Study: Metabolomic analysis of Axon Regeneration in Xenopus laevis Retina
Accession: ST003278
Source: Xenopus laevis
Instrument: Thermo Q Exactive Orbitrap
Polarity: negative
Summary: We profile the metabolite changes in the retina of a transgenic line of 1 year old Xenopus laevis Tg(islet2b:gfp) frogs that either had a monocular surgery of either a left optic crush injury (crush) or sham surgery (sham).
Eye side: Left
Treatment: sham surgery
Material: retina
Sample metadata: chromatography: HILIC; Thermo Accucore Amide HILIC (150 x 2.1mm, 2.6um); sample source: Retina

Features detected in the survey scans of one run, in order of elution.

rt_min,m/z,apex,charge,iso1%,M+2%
5.77,326.9034,4.2e3,-,-,-
5.77,114.9887,3.5e3,-,-,-
5.77,196.9465,3.4e3,-,-,-
5.77,158.8458,3.3e3,-,-,-
5.77,162.9116,3.2e3,-,-,-
5.77,146.9376,3.0e3,-,-,-
5.77,308.9165,2.7e3,-,-,-
5.77,182.8960,2.4e3,-,-,-
5.77,204.9437,2.3e3,-,-,-
5.79,262.9763,3.4e3,-,-,-
5.80,316.9480,1.5e4,-,-,-
5.89,248.9604,3.4e4,-,-,-
5.89,316.9480,1.8e4,-,-,-
5.89,170.9435,1.6e4,-,-,-
5.89,238.9315,1.6e4,-,-,-
5.89,127.0002,7.3e3,-,-,-
5.89,384.9357,6.5e3,-,-,-
5.89,128.9585,6.1e3,-,-,-
5.89,113.9878,5.4e3,-,-,-
5.89,240.9286,5.1e3,-,-,-
5.89,330.9638,4.5e3,-,-,-
5.89,374.9068,4.5e3,-,-,-
5.89,298.8875,3.1e3,-,-,-
5.91,102.9556,2.9e4,-,-,-
5.91,80.9736,2.9e4,-,-,-
5.91,172.0873,1.7e4,-,-,-
5.91,82.9706,1.2e4,-,-,-
5.91,94.9238,3.3e3,-,-,-
5.94,102.9556,1.2e4,-,-,-
5.94,262.9763,2.8e3,-,-,-
5.96,160.8412,2.1e4,-,-,-
6.07,128.9585,5.3e3,-,-,-
6.08,160.8412,4.2e4,-,-,-
6.08,80.9736,2.1e4,-,-,-
6.08,384.9356,7.9e3,-,-,-
6.08,306.9194,6.9e3,-,-,-
6.08,134.8638,6.6e3,-,-,-
6.08,180.8989,6.4e3,-,-,-
6.08,189.9309,5.9e3,-,-,-
6.08,308.9164,2.6e3,-,-,-
6.08,181.9757,2.4e3,-,-,-
6.14,102.9556,2.1e4,-,-,-
6.14,82.9706,1.1e4,-,-,-
6.14,105.0181,8.0e3,-,-,-
6.14,194.9882,3.5e3,-,-,-
6.15,248.9605,4.6e4,-,-,-
6.15,172.0873,4.2e4,-,-,-
6.15,170.9435,2.4e4,-,-,-
6.15,190.9278,2.4e4,-,-,-
6.15,164.8353,2.4e4,-,-,-
6.15,170.8701,2.1e4,-,-,-
6.15,316.9480,2.0e4,-,-,-
6.15,238.9315,1.9e4,-,-,-
6.15,132.8668,1.4e4,-,-,-
6.15,258.9160,1.2e4,-,-,-
6.15,172.8672,1.0e4,-,-,-
6.15,134.8640,9.4e3,-,-,-
6.15,127.0002,9.0e3,-,-,-
6.15,128.9585,8.0e3,-,-,-
6.15,228.9026,7.8e3,-,-,-
6.15,104.9527,7.5e3,-,-,-
6.15,172.9405,7.3e3,-,-,-
6.15,326.9035,6.7e3,-,-,-
6.15,296.8904,6.0e3,-,-,-
6.15,240.9286,5.6e3,-,-,-
6.15,134.8650,5.4e3,-,-,-
6.15,158.8459,5.2e3,-,-,-
6.15,230.8997,5.1e3,-,-,-
6.15,374.9067,5.1e3,-,-,-
6.15,174.9554,5.0e3,-,-,-
6.15,262.9763,4.6e3,-,-,-
6.15,257.9190,4.4e3,-,-,-
6.15,129.9747,4.3e3,-,-,-
6.15,126.8800,3.8e3,-,-,-
6.15,298.8874,3.5e3,-,-,-
6.15,137.0081,3.5e3,-,-,-
6.15,182.8960,3.3e3,-,-,-
6.15,452.9231,3.3e3,-,-,-
6.15,325.9066,2.9e3,-,-,-
6.15,184.8858,2.9e3,-,-,-
6.15,242.9435,2.8e3,-,-,-
6.15,169.8732,2.5e3,-,-,-
6.15,442.8943,2.4e3,-,-,-
6.15,272.9318,2.3e3,-,-,-
6.15,186.8829,2.3e3,-,-,-
6.15,286.8617,2.2e3,-,-,-
6.21,190.9279,1.3e4,-,-,-
6.21,132.8668,9.2e3,-,-,-
6.31,105.0181,9.2e3,-,-,-
6.31,82.9706,8.6e3,-,-,-
6.31,228.9026,4.5e3,-,-,-
6.31,82.9528,4.5e3,-,-,-
6.31,209.0676,2.8e3,-,-,-
6.33,190.9279,1.8e4,-,-,-
6.33,164.8353,1.8e4,-,-,-
6.33,316.9480,1.3e4,-,-,-
6.33,170.8701,1.3e4,-,-,-
6.33,132.8668,1.2e4,-,-,-
6.33,172.8671,9.2e3,-,-,-
6.33,134.8638,8.4e3,-,-,-
6.33,180.8990,7.6e3,-,-,-
6.33,384.9357,6.1e3,-,-,-
6.33,136.8621,3.8e3,-,-,-
6.33,204.9436,3.7e3,-,-,-
6.33,257.9191,3.6e3,-,-,-
6.33,146.9377,3.6e3,-,-,-
6.33,158.8458,3.4e3,-,-,-
6.33,262.9763,3.3e3,-,-,-
6.33,196.9465,3.3e3,-,-,-
6.33,332.9221,2.4e3,-,-,-
6.40,80.9736,3.5e4,-,-,-
6.40,94.9238,3.7e3,-,-,-
6.42,102.9556,2.6e4,-,-,-
6.42,105.0181,1.0e4,-,-,-
6.42,92.9268,5.1e3,-,-,-
6.42,218.0932,4.4e3,-,-,-
6.42,173.0906,4.3e3,-,-,-
6.42,158.8458,4.2e3,-,-,-
6.45,208.9342,3.0e3,-,-,-
6.47,174.9554,4.0e3,-,-,-
6.50,127.0002,6.6e3,-,-,-
6.52,264.9346,3.4e3,-,-,-
6.55,164.8353,3.5e4,1,3,13
6.55,102.9556,3.0e4,-,-,-
6.55,190.9279,3.0e4,-,-,-
6.55,170.8701,2.3e4,-,-,-
6.55,170.9435,2.1e4,-,-,-
6.55,132.8668,2.1e4,-,-,-
6.55,208.0643,2.0e4,-,-,-
6.55,82.9706,1.8e4,-,-,-
6.55,172.8671,1.7e4,-,-,-
6.55,134.8639,1.4e4,-,-,-
6.55,258.9160,1.2e4,-,-,-
6.55,180.8990,1.2e4,-,-,-
6.55,92.0058,1.1e4,-,-,-
6.55,189.9310,9.9e3,-,-,-
6.55,128.9585,9.6e3,-,-,-
6.55,134.8650,8.5e3,-,-,-
6.55,82.9528,8.4e3,-,-,-
6.55,326.9035,7.6e3,-,-,-
6.55,172.9406,7.5e3,-,-,-
6.55,204.9436,7.5e3,-,-,-
6.55,210.0613,7.4e3,-,-,-
6.55,158.8458,7.4e3,-,-,-
6.55,113.9878,6.9e3,-,-,-
6.55,228.9026,6.7e3,-,-,-
6.55,137.0081,5.5e3,-,-,-
6.55,136.8621,5.2e3,-,-,-
6.55,316.8746,5.0e3,-,-,-
6.55,230.8997,4.8e3,-,-,-
6.55,129.9747,4.2e3,-,-,-
6.55,194.9882,4.0e3,-,-,-
6.55,126.8799,4.0e3,-,-,-
6.55,384.8623,3.6e3,-,-,-
6.55,84.9499,3.5e3,-,-,-
6.55,184.8858,3.0e3,-,-,-
6.55,432.8654,2.9e3,-,-,-
6.55,169.8732,2.8e3,-,-,-
6.55,394.8911,2.8e3,-,-,-
6.55,325.9067,2.6e3,-,-,-
6.55,340.9191,2.6e3,-,-,-
6.55,158.9902,2.5e3,-,-,-
6.55,174.8642,2.5e3,-,-,-
6.55,128.8770,2.5e3,-,-,-
6.55,247.8902,2.4e3,-,-,-
6.55,286.8618,2.4e3,-,-,-
6.55,220.8708,2.3e3,-,-,-
6.55,218.9631,2.3e3,-,-,-
6.64,102.9556,3.3e4,-,-,-
6.64,82.9706,2.4e4,-,-,-
6.64,105.0181,1.7e4,-,-,-
6.64,92.0058,1.4e4,-,-,-
6.64,170.8701,1.2e4,-,-,-
6.64,82.9528,8.9e3,-,-,-
6.64,92.9268,8.5e3,-,-,-
6.64,93.0067,7.3e3,-,-,-
6.64,94.9238,5.8e3,-,-,-
6.64,196.9465,2.9e3,-,-,-
6.64,107.9927,2.3e3,-,-,-
6.78,158.8458,2.9e3,-,-,-
6.82,162.8382,4.1e4,-,-,-
6.82,82.9706,1.3e4,-,-,-
6.82,134.8638,3.8e3,-,-,-
6.82,158.9903,2.3e3,-,-,-
6.87,172.0873,4.2e4,-,-,-
6.87,248.9605,3.2e4,-,-,-
6.87,190.9279,2.5e4,-,-,-
6.87,170.8701,2.1e4,-,-,-
6.87,170.9435,1.8e4,-,-,-
6.87,208.0643,1.8e4,-,-,-
6.87,316.9480,1.6e4,-,-,-
6.87,172.8672,1.2e4,-,-,-
6.87,180.8990,1.2e4,-,-,-
6.87,238.9316,1.1e4,-,-,-
6.87,258.9161,9.4e3,-,-,-
6.87,128.9585,8.5e3,-,-,-
6.87,189.9310,6.9e3,-,-,-
6.87,127.0002,6.4e3,-,-,-
6.87,113.9878,6.1e3,-,-,-
6.87,384.9358,6.0e3,-,-,-
